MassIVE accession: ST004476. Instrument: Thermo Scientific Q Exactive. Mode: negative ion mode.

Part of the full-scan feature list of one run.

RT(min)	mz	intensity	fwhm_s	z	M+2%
9.21	213.093	1.7e5	52	-	-
9.22	72.009	2.7e5	37	-	-
9.22	130.037	2.2e5	3	-	-
9.22	87.009	5.1e5	134	-	-
9.22	126.905	3.8e5	4	-	-
9.23	96.970	6.1e5	30	-	-
9.23	190.108	2.3e5	26	1	-
9.23	228.064	1.3e5	30	-	-
9.23	76.970	1.5e5	33	-	-
9.24	118.005	3.7e5	115	-	-
9.25	92.928	1.5e5	19	-	-
9.25	131.071	1.4e5	75	-	-
9.25	101.024	4.2e5	3	-	-
9.25	514.672	1.3e5	11	2	-
9.27	71.013	2.0e5	35	-	-
9.27	101.024	3.9e5	2	-	-
9.29	131.071	1.3e5	3	-	-
9.32	126.905	3.7e5	34	-	-
9.33	525.665	1.6e5	16	-	-
9.34	130.041	5.3e5	3	-	-
9.39	141.070	1.4e5	11	-	-
9.40	101.024	4.0e5	7	-	-
9.41	179.038	6.7e5	44	-	-
9.42	140.963	1.4e5	6	-	-
9.43	106.041	6.9e5	4	-	-
9.46	106.041	5.0e5	5	-	-
9.49	85.029	2.0e5	12	-	-
9.49	140.964	1.3e5	9	-	-
9.50	101.024	3.7e5	3	1	-
9.54	123.989	4.5e5	67	-	-
9.56	282.084	7.0e5	29	-	-
9.56	106.041	4.9e5	3	-	-
9.56	141.072	1.3e5	6	-	-
9.58	162.960	1.4e5	37	-	-
9.58	130.136	7.2e5	3	-	-
9.59	130.040	1.0e6	6	-	-
9.60	101.981	1.6e5	72	-	-
9.63	118.005	3.8e5	212	-	-
9.64	140.963	1.5e5	3	-	-
9.64	130.137	2.0e5	1	-	-
9.66	181.009	2.2e5	115	-	-
9.66	207.945	1.3e5	39	-	-
9.67	101.024	4.2e5	15	-	-
9.68	106.041	5.2e5	9	-	-
9.68	119.947	3.0e5	12	-	-
9.69	98.025	2.0e5	19	-	-
9.70	143.991	1.4e5	72	-	-
9.71	124.984	2.0e5	60	-	-
9.71	131.071	1.5e5	70	-	-
9.72	119.017	9.5e5	7	-	-
9.72	96.970	4.7e5	4	-	-
9.73	128.072	1.7e5	50	-	-
9.73	86.025	2.0e5	10	-	-
9.74	103.040	2.8e5	126	-	-
9.74	141.070	1.6e5	3	-	-
9.76	130.039	1.0e6	2	-	-
9.76	140.963	1.6e5	8	-	-
9.77	130.134	6.7e5	2	-	-
9.79	130.135	9.7e5	9	-	-
9.80	130.039	8.1e5	3	-	-
9.81	119.017	8.9e5	3	-	-
9.81	106.041	5.0e5	5	-	-
9.82	105.046	1.5e5	75	-	-
9.82	151.040	1.4e5	202	-	-
9.86	130.041	4.0e5	2	-	-
9.86	283.078	2.4e5	19	-	-
9.86	141.071	1.8e5	12	-	-
9.88	140.964	1.7e5	3	-	-
9.88	130.040	5.9e5	4	-	-
9.89	247.166	2.0e5	13	-	-
9.89	119.017	8.0e5	4	-	-
9.89	106.041	5.0e5	6	1	-
9.91	130.040	4.8e5	5	-	-
9.92	87.020	1.5e5	7	-	-
9.93	119.017	8.0e5	3	-	-
9.96	129.039	2.5e5	19	-	-
9.96	140.964	1.8e5	5	-	-
9.98	130.136	3.3e5	2	-	-
9.98	141.072	1.8e5	6	-	-
9.98	150.039	3.4e5	27	-	-
9.99	230.047	1.9e5	26	-	-
10.00	119.017	7.1e5	4	-	-
10.00	140.965	1.5e5	3	-	-
10.03	140.962	1.9e5	4	-	-
10.05	119.017	7.2e5	12	-	-
10.05	129.056	3.6e5	102	-	-
10.06	141.070	1.9e5	4	-	-
10.07	130.041	2.1e5	3	-	-
10.07	130.136	1.9e5	5	-	-
10.12	140.964	1.8e5	4	-	-
10.12	152.048	1.4e5	32	-	-
10.15	179.038	4.8e5	1	-	-
10.15	87.020	1.5e5	10	-	-
10.16	179.038	4.6e5	2	-	-
10.20	179.038	4.4e5	2	-	-
10.23	146.046	3.0e5	18	-	-
10.23	236.971	1.3e5	42	-	-
10.23	179.067	1.6e5	33	-	-
10.26	178.072	3.9e5	33	-	-
10.26	102.056	2.7e5	32	-	-
10.28	177.096	6.8e5	30	1	-
10.28	119.017	6.4e5	5	-	-
10.28	234.976	3.4e5	47	-	-
10.28	241.086	1.4e5	20	-	-
10.28	115.004	1.6e5	2	-	-
10.30	203.023	4.3e5	39	-	-
10.30	202.026	3.1e5	43	-	-
10.30	143.021	2.0e5	94	-	-
10.30	297.145	1.5e5	12	1	-
10.32	162.077	1.5e5	39	-	-
10.33	140.964	1.8e5	3	-	-
10.34	115.004	2.8e5	7	-	-
10.34	71.013	2.1e5	61	-	-
10.37	92.975	4.6e5	191	-	-
10.37	123.989	3.9e5	4	-	-
10.39	123.989	4.2e5	6	-	-
10.39	208.985	5.1e5	39	-	-
10.39	179.038	4.6e5	8	-	-
10.41	119.017	6.5e5	4	-	-
10.42	199.038	3.3e5	8	1	-
10.43	174.992	3.0e5	43	-	-
10.43	419.047	1.7e5	6	-	-
10.44	359.026	2.6e5	6	-	-
10.44	515.102	1.2e5	6	-	-
10.45	129.019	1.7e5	9	-	-
10.46	675.096	1.6e5	4	1	-
10.47	259.073	1.6e5	6	-	-
10.48	142.996	3.1e5	52	-	-
10.48	527.134	3.1e5	8	1	-
10.48	462.059	3.0e5	6	1	-
10.48	122.022	1.4e5	18	-	-
10.48	299.092	1.3e5	6	-	-
10.48	231.098	1.0e6	5	-	-
10.48	254.015	1.9e5	16	-	-
10.48	144.975	1.5e5	10	-	-
10.49	307.041	6.6e5	6	-	-
10.49	196.061	5.2e5	10	1	-
10.49	307.049	2.5e5	5	-	-
10.49	159.015	2.4e5	28	-	-
10.49	196.073	1.8e5	6	-	-
10.49	362.106	1.6e5	6	-	-
10.49	294.094	1.3e5	5	-	-
10.49	342.083	1.2e5	5	-	-
10.50	105.019	7.7e5	8	-	-
10.50	250.068	3.2e5	6	-	-
10.50	279.094	3.1e5	6	1	-
10.50	139.051	1.6e5	6	-	-
10.50	287.034	1.4e5	6	-	-
10.50	116.035	2.6e5	6	-	-
10.50	100.986	2.3e5	9	-	-
10.51	306.040	5.4e5	5	-	-
10.51	518.101	2.5e5	6	-	-
10.51	292.061	3.7e5	6	1	-
10.51	221.066	3.6e5	5	1	-
10.51	173.057	3.5e5	5	-	-
10.51	227.067	3.1e5	8	1	-
10.51	98.025	2.2e5	180	-	-
10.52	253.130	2.6e5	7	-	-
10.52	173.093	2.5e5	5	-	-
10.52	179.038	4.8e5	6	-	-
10.53	202.048	2.2e5	15	1	-
10.54	163.040	1.5e5	14	-	-
10.54	124.051	4.4e5	4	-	-
10.55	200.020	2.1e5	6	-	-
10.55	159.077	1.9e5	6	-	-
10.56	179.038	5.8e5	2	-	-
10.56	262.069	2.1e5	24	-	-
10.57	112.041	3.5e5	11	-	-
10.58	181.966	2.2e5	5	-	-
10.61	96.970	4.1e5	12	-	-
10.61	121.031	1.6e5	44	-	-
10.61	171.066	1.9e5	14	-	-
10.62	123.962	9.1e5	2	-	-
10.62	166.022	2.7e5	6	-	-
10.62	307.093	2.6e5	6	1	-
10.62	241.012	2.3e5	6	-	-
10.62	111.020	1.8e5	40	-	-
10.62	93.035	1.5e5	18	-	-
10.63	179.038	5.9e5	3	-	-
10.63	127.006	1.2e5	5	-	-
10.63	106.981	1.5e5	5	-	-
10.65	179.038	6.3e5	2	-	-
10.65	320.055	5.6e5	11	1	-
10.65	350.109	4.0e5	11	-	-
10.65	123.961	2.9e5	2	-	-
10.65	187.003	1.9e5	17	-	-
10.65	189.088	1.3e5	5	-	-
10.66	324.050	1.6e5	5	-	-
10.67	115.040	1.0e6	573	1	-
10.67	160.033	1.4e5	5	-	-
10.67	309.040	7.6e5	6	-	-
10.67	117.019	4.9e5	6	-	-
10.67	207.989	3.6e5	17	-	-
10.67	327.063	1.6e5	17	-	-
10.67	180.144	1.2e5	9	-	-
10.68	165.040	8.7e5	12	-	-
10.68	116.031	2.2e5	2	-	-
10.68	119.017	9.4e5	2	1	-
10.69	101.061	6.9e5	3	-	-
10.69	117.019	5.2e5	4	-	-
